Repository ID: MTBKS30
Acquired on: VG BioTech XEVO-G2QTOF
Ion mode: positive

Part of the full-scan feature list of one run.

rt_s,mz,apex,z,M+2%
310,763.133,4.3e2,-,-
310,590.154,6.3e2,-,-
310,483.190,3.4e2,-,-
310,550.215,6.5e2,-,-
310,130.965,3.3e2,-,-
310,650.179,7.0e2,-,-
310,564.193,4.9e2,-,-
311,1094.414,5.2e2,-,-
311,663.120,5.1e2,-,-
311,818.275,4.8e2,-,-
311,1019.350,3.6e2,-,-
311,493.177,8.3e2,-,-
311,590.132,4.8e2,-,-
311,647.255,3.1e2,-,-
311,1093.397,5.1e2,-,-
311,623.147,3.6e2,-,-
311,1116.329,5.4e2,1,-
311,568.247,4.2e2,-,-
311,565.200,3.8e2,-,-
311,663.112,5.2e2,-,-
312,1018.342,7.6e2,-,-
312,724.371,5.5e2,-,-
312,610.151,3.2e2,-,-
312,1115.311,8.4e2,-,-
312,887.494,5.5e2,-,-
312,1018.375,5.1e2,-,-
312,579.393,3.9e2,-,-
312,643.194,3.6e2,-,-
312,741.454,3.1e2,-,-
312,646.246,4.9e2,-,-
312,1116.302,3.4e2,-,-
312,724.349,3.5e2,-,-
314,585.253,5.3e2,-,-
314,169.977,4.5e2,-,-
314,612.193,4.1e2,-,-
314,527.191,3.1e2,-,-
314,585.228,3.7e2,-,-
314,576.300,6.3e2,1,-
314,495.200,4.5e2,-,-
314,158.003,3.5e2,-,-
314,649.171,3.5e2,-,-
314,593.169,7.7e2,1,-
314,762.284,3.9e2,-,-
314,128.952,3.2e2,-,-
314,663.118,3.2e2,-,-
315,451.210,5.0e2,-,-
315,451.227,3.4e2,-,-
315,612.184,5.2e2,-,-
315,396.219,5.2e2,-,-
315,205.141,3.8e2,-,-
315,589.132,3.5e2,-,-
315,549.171,3.3e2,-,-
315,593.175,7.9e2,-,-
315,527.194,5.0e2,-,-
315,642.174,4.8e2,-,-
315,279.649,3.2e2,-,-
315,1017.369,5.2e2,1,-
315,555.190,3.1e2,-,-
315,112.017,4.6e2,-,-
315,495.209,3.8e2,1,-
316,1017.345,7.6e2,1,-
316,396.211,4.8e2,-,-
316,610.165,3.6e2,-,-
316,611.377,4.1e2,-,-
316,593.171,5.3e2,-,-
316,492.173,4.8e2,1,-
316,663.118,4.6e2,-,-
316,762.263,6.2e2,-,-
317,1017.359,8.6e2,-,-
317,636.324,3.3e2,-,-
317,643.197,3.5e2,-,-
317,130.966,3.6e2,-,-
317,597.202,5.0e2,-,-
318,512.183,3.7e2,-,-
318,512.193,7.7e2,-,-
318,594.167,6.7e2,-,-
318,761.254,6.3e2,-,-
318,491.167,3.6e2,-,-
319,611.159,4.2e2,1,-
319,616.294,5.2e2,-,-
319,494.176,4.3e2,-,-
319,447.307,3.7e2,-,-
319,749.120,3.2e2,-,-
319,512.207,6.6e2,-,-
319,573.136,4.1e2,-,-
320,529.205,3.8e2,1,-
320,1217.321,3.7e2,-,-
320,447.313,3.5e2,-,-
320,466.196,5.1e2,-,-
320,1119.342,4.2e2,1,-
320,169.977,3.7e2,-,-
320,484.202,5.9e2,-,-
320,190.955,3.4e2,-,-
320,475.183,3.4e2,1,-
321,466.192,5.7e2,-,-
321,447.315,3.8e2,-,-
321,630.277,3.4e2,-,-
321,510.184,5.1e2,-,-
321,749.140,5.3e2,-,-
321,1119.361,3.5e2,1,-
321,747.142,6.4e2,-,-
321,529.211,4.7e2,-,-
321,573.143,3.7e2,-,-
321,1139.350,4.9e2,1,-
322,650.181,5.4e2,-,-
322,747.132,3.9e2,-,-
322,621.181,6.2e2,1,-
322,130.966,4.1e2,-,-
322,513.204,4.1e2,-,-
322,484.209,6.1e2,-,-
323,621.173,4.0e2,-,-
323,650.193,7.9e2,-,-
323,621.188,3.7e2,-,-
323,185.154,5.3e2,-,-
324,648.402,3.4e2,-,-
325,610.171,4.7e2,-,-
325,186.954,3.4e2,-,-
325,650.185,3.3e2,-,-
325,158.005,3.2e2,-,-
325,441.300,5.3e2,-,-
325,155.107,5.0e2,-,-
325,158.002,4.2e2,-,-
326,186.957,4.3e2,-,-
326,441.297,4.0e2,-,-
327,579.185,3.8e2,-,-
327,130.966,4.8e2,-,-
327,592.147,4.0e2,-,-
327,169.976,4.7e2,-,-
327,638.196,4.5e2,-,-
328,552.243,3.4e2,-,-
328,435.247,3.5e2,-,-
328,571.243,4.6e2,-,-
329,513.230,7.9e2,-,-
329,533.227,7.7e2,1,-
329,139.112,4.8e2,-,-
329,511.193,4.3e2,-,-
329,566.202,4.2e2,-,-
329,531.213,5.3e2,-,-
329,574.287,3.5e2,1,-
329,128.951,4.3e2,-,-
329,571.242,4.2e2,1,-
330,533.220,5.1e2,1,-
330,552.241,6.1e2,-,-
330,139.111,4.3e2,-,-
330,171.147,3.2e2,-,-
330,513.224,5.8e2,-,-
330,204.134,3.9e2,-,-
330,593.174,5.3e2,-,-
330,640.189,3.5e2,-,-
331,607.135,3.3e2,-,-
331,593.168,4.8e2,-,-
331,566.208,4.4e2,-,-
331,169.977,3.6e2,-,-
331,639.186,7.4e2,-,-
331,110.019,6.6e2,-,-
331,650.307,3.2e2,-,-
331,545.215,3.2e2,-,-
332,566.227,3.3e2,-,-
332,513.214,3.2e2,-,-
332,509.188,8.7e2,-,-
332,569.253,3.7e2,-,-
332,532.213,3.7e2,-,-
332,147.931,3.1e2,-,-
333,511.195,3.1e2,-,-
333,531.209,7.8e2,-,-
333,186.955,3.2e2,-,-
333,153.125,3.2e2,-,-
333,433.235,5.3e2,-,-
333,607.161,3.4e2,-,-
333,169.978,3.4e2,-,-
333,566.214,6.9e2,-,-
333,627.166,6.4e2,-,-
333,567.227,5.3e2,1,-
333,1249.321,3.4e2,-,-
334,765.126,3.5e2,1,-
334,1151.341,7.9e2,-,-
334,433.241,4.7e2,-,-
334,130.966,3.6e2,-,-
334,763.130,6.5e2,-,-
334,567.217,6.7e2,-,-
334,568.216,5.8e2,-,-
334,547.190,4.1e2,-,-
334,667.191,3.3e2,-,-
334,549.212,5.6e2,-,-
334,666.170,4.3e2,-,-
334,607.162,3.3e2,-,-
335,1249.296,4.0e2,1,-
335,763.148,3.9e2,-,-
335,627.184,3.6e2,-,-
335,169.975,4.3e2,-,-
335,765.121,4.5e2,1,-
335,499.197,3.7e2,1,-
335,139.112,4.0e2,-,-
335,666.185,7.4e2,-,-
335,510.182,3.6e2,-,-
335,547.207,5.7e2,1,-
336,763.130,4.8e2,1,-
336,546.211,5.6e2,-,-
336,170.087,3.4e2,-,-
336,485.256,3.1e2,-,-
336,607.141,7.2e2,-,-
336,503.265,3.9e2,-,-
336,509.189,5.3e2,-,-
336,530.215,3.5e2,-,-
336,608.147,3.4e2,-,-
337,512.199,4.1e2,-,-
337,123.081,3.7e2,-,-
337,467.245,3.4e2,-,-
337,139.112,4.3e2,-,-
337,125.096,6.5e2,-,-
337,608.158,4.0e2,-,-
337,583.202,3.8e2,-,-
337,545.200,7.9e2,-,-
337,511.202,5.7e2,-,-
337,186.954,3.1e2,-,-
338,545.191,3.5e2,-,-
338,545.212,4.6e2,-,-
338,485.253,3.4e2,-,-
338,545.199,3.6e2,-,-
338,626.170,4.9e2,-,-
338,608.166,3.7e2,-,-
338,169.980,4.1e2,-,-
338,674.228,3.8e2,-,-
339,589.265,4.0e2,-,-
339,565.210,3.7e2,-,-
339,169.977,4.1e2,-,-
339,589.279,3.6e2,-,-
339,128.951,4.3e2,-,-
339,626.160,3.5e2,-,-
339,511.191,3.9e2,-,-
340,509.177,6.9e2,-,-
340,589.269,7.2e2,-,-
340,186.956,4.2e2,-,-
341,539.190,3.3e2,-,-
342,588.253,5.9e2,-,-
342,544.213,3.5e2,-,-
342,139.110,3.5e2,-,-
342,528.204,4.9e2,-,-
342,636.317,4.4e2,-,-
342,110.020,7.0e2,-,-
342,549.220,4.4e2,-,-
342,544.225,4.1e2,1,-
342,130.969,3.6e2,-,-
342,158.001,3.2e2,-,-
343,513.203,3.8e2,-,-
343,549.209,7.3e2,-,-
343,528.195,6.7e2,-,-
343,492.178,3.8e2,-,-
343,544.217,3.5e2,-,-
343,549.217,7.3e2,-,-
343,493.194,7.2e2,1,-
345,128.949,3.4e2,-,-
345,111.521,3.1e2,-,-
345,510.180,4.3e2,-,-
345,504.213,5.2e2,-,-
345,606.242,3.2e2,-,-
346,169.976,4.6e2,-,-
347,158.006,3.2e2,-,-
347,449.231,8.0e2,-,-
347,579.184,3.4e2,-,-
347,128.948,3.4e2,-,-
347,599.204,7.5e2,-,-
347,139.112,3.6e2,-,-
347,171.138,3.2e2,-,-
347,450.237,3.2e2,-,-
348,432.234,3.7e2,-,-
348,449.244,3.5e2,-,-
348,449.237,7.6e2,-,-
348,579.190,4.6e2,-,-
348,130.966,5.5e2,-,-
349,184.986,3.5e2,-,-
349,169.979,3.3e2,-,-
349,547.199,4.1e2,-,-
350,158.002,4.7e2,-,-
350,184.983,3.2e2,-,-
350,186.956,3.9e2,-,-
350,169.977,4.8e2,-,-
351,532.209,8.6e2,-,-
351,110.020,5.5e2,-,-
351,128.951,4.7e2,-,-
352,153.093,3.4e2,-,-
352,511.192,3.8e2,-,-
353,158.005,3.4e2,-,-
353,110.019,5.2e2,-,-
353,503.212,4.9e2,-,-
353,527.194,4.6e2,1,-
354,749.136,4.9e2,-,-
354,527.186,4.0e2,-,-
354,749.122,3.1e2,-,-
354,529.216,5.5e2,-,-
354,1119.349,3.9e2,-,-
354,459.163,3.8e2,-,-
354,485.209,7.0e2,-,-
354,1139.344,3.7e2,-,-
355,651.197,4.7e2,-,-
355,1119.364,7.9e2,1,-
356,1138.342,8.3e2,-,-
356,563.196,8.3e2,-,-
356,459.167,3.8e2,-,-
356,125.096,3.3e2,-,-
356,1139.358,7.6e2,-,-
356,1119.389,3.2e2,-,-
356,747.134,8.5e2,1,-
356,567.236,6.2e2,1,64
356,487.263,5.1e2,-,-
356,643.390,3.3e2,-,-
356,568.225,4.0e2,-,-
356,469.262,8.7e2,-,-
356,469.257,8.6e2,-,-
356,749.135,3.8e2,-,-
357,1139.393,4.4e2,-,-
357,745.151,3.3e2,-,-
357,529.219,5.6e2,-,-
357,1137.338,5.8e2,-,-
357,487.270,5.3e2,-,-
357,643.380,3.5e2,1,-
357,488.275,3.3e2,-,-
357,1137.380,7.7e2,-,-
357,469.251,5.8e2,-,-
358,111.520,3.2e2,-,-
358,130.968,3.1e2,-,-
358,531.212,3.3e2,-,-
358,163.039,3.8e2,-,-
358,600.300,3.3e2,-,-
359,158.002,4.2e2,-,-
359,600.293,5.9e2,1,-
359,130.965,3.4e2,-,-
359,600.303,5.4e2,-,-
359,662.266,5.0e2,-,-
359,484.200,3.9e2,-,-
359,153.128,3.5e2,-,-
359,453.261,3.9e2,-,-
359,128.950,3.2e2,-,-
360,418.242,3.5e2,-,-
360,564.196,3.2e2,-,-
360,515.208,5.9e2,-,-
361,399.229,3.8e2,-,-
361,111.521,3.4e2,-,-
361,533.227,5.1e2,1,-
361,1138.495,5.2e2,-,-
361,497.198,3.5e2,-,-
361,1079.410,4.3e2,-,-
361,647.260,3.4e2,1,-
361,453.265,8.2e2,-,-
361,1139.480,3.1e2,1,-
361,550.213,3.5e2,-,-
361,471.268,3.3e2,-,-
361,399.239,3.3e2,-,-
361,389.249,7.6e2,-,-
361,515.214,6.0e2,-,-
361,610.268,5.7e2,-,-
361,418.246,4.7e2,-,-
361,302.569,3.2e2,-,-
361,1079.429,4.6e2,-,-
361,110.022,3.3e2,-,-
361,553.231,3.2e2,-,-
362,611.261,6.3e2,-,-
362,1018.367,3.4e2,-,-
362,545.219,8.8e2,-,-
362,390.258,3.3e2,-,-
362,153.129,3.3e2,-,-
362,1138.490,5.4e2,-,-
362,647.250,4.9e2,-,-
362,526.204,4.3e2,-,-
362,453.261,3.9e2,-,-
362,512.199,3.7e2,-,-
362,515.210,6.2e2,-,-
362,610.274,5.2e2,-,-
362,1070.397,3.3e2,1,-
362,611.278,3.7e2,-,-
362,566.149,3.3e2,-,-
362,303.568,6.8e2,-,-
362,1017.350,5.5e2,1,-
362,169.979,3.6e2,-,-
362,493.170,3.8e2,-,-
362,1017.370,3.6e2,-,-
363,186.956,3.8e2,-,-
363,1070.409,4.7e2,-,-
363,302.568,4.7e2,-,-
363,324.083,5.7e2,-,-
363,130.966,4.8e2,-,-
363,389.254,4.1e2,-,-
363,573.241,3.6e2,-,-
363,533.224,4.6e2,-,-
363,324.090,4.3e2,-,-
363,1070.389,3.6e2,-,-
363,417.236,5.2e2,-,-
363,550.208,5.8e2,-,-
363,545.242,4.2e2,-,-
363,158.004,3.4e2,-,-
364,111.521,3.6e2,-,-
364,511.196,5.1e2,-,-
364,511.176,4.1e2,-,-
364,526.205,3.1e2,1,-
364,564.201,3.4e2,-,-
364,128.950,3.3e2,-,-
365,211.133,6.7e2,-,-
365,551.236,5.3e2,-,-
365,624.197,3.6e2,-,-
365,565.151,4.3e2,-,-
